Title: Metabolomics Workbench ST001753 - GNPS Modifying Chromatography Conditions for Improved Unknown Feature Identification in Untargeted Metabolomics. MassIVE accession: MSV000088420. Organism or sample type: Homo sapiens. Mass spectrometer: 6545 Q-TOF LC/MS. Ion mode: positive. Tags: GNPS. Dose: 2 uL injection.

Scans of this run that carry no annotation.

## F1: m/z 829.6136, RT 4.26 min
   mass/charge           Int.
-----------------------------
       99.0783              8
      124.0834              7
      184.0732             70
      185.0728              7
      186.0755              5
      417.2881              7
      811.6013            100
      811.6862              6
      812.6030             16
      829.6080             18

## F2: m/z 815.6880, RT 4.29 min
   mass/charge           Int.
-----------------------------
       86.0952              4
      184.0731            100
      185.0768              6
      236.2339              2
      714.1702              3
      715.4633              3
      758.5678             44
      781.5572              3
      797.5422              4
      815.6914             27

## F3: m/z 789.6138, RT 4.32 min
   mass/charge           Int.
-----------------------------
       59.0710              3
      184.0728            100
      185.0789             11
      186.0769              5
      604.5389              6
      732.5538              6
      745.5637              4
      756.5461             11
      772.5513             15
      789.6155             78

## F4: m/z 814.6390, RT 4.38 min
   mass/charge           Int.
-----------------------------
       45.0453              3
      184.0736            100
      185.0773             10
      796.5436              6
      797.5506              4

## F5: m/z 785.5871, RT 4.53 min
   mass/charge           Int.
-----------------------------
      124.9991              3
      184.0735            100
      185.0706              3
      695.3930              2
      785.5877             28

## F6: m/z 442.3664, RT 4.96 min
   mass/charge           Int.
-----------------------------
       45.0443             36
       59.0602            100
       80.9503              7
      129.0873             17
      133.0873             16
      171.0973              8
      182.1181             10
      203.1095              8
      228.2263              8
      267.1536              6

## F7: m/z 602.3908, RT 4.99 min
   mass/charge           Int.
-----------------------------
       59.0605             29
      104.1081              9
      127.1499              6
      184.0425              8
      184.0732             25
      299.1382             11
      300.1435             18
      416.0683              6
      544.3375            100
      602.3955              7

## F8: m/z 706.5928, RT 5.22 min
   mass/charge           Int.
-----------------------------
       45.0452              7
      125.0000              3
      184.0737            100
      185.0773             12
      706.5898             22

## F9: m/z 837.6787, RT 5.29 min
   mass/charge           Int.
-----------------------------
      104.1073              4
      184.0734             87
      210.0699              7
      262.0487             10
      778.6010              5
      779.5515              5
      779.6117              5
      819.6526             29
      820.6776              4
      837.6746            100

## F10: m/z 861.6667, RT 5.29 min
   mass/charge           Int.
-----------------------------
      184.0731            100
      185.0761              7
      522.3517              3
      542.4631              7
      703.5359              5
      719.5154              3
      786.6497              8
      787.6593             11
      803.6841              4
      861.6655             39

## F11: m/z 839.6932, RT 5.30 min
   mass/charge           Int.
-----------------------------
       97.1013              6
      162.9585              5
      184.0729             95
      185.0697              7
      656.5473              5
      762.5851              5
      780.5620              5
      821.6674             30
      822.6746             11
      839.6917            100

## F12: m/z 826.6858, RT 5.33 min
   mass/charge           Int.
-----------------------------
      184.0731            100
      185.0744              3
      767.5496              3
      809.6841              3
      826.6855             14
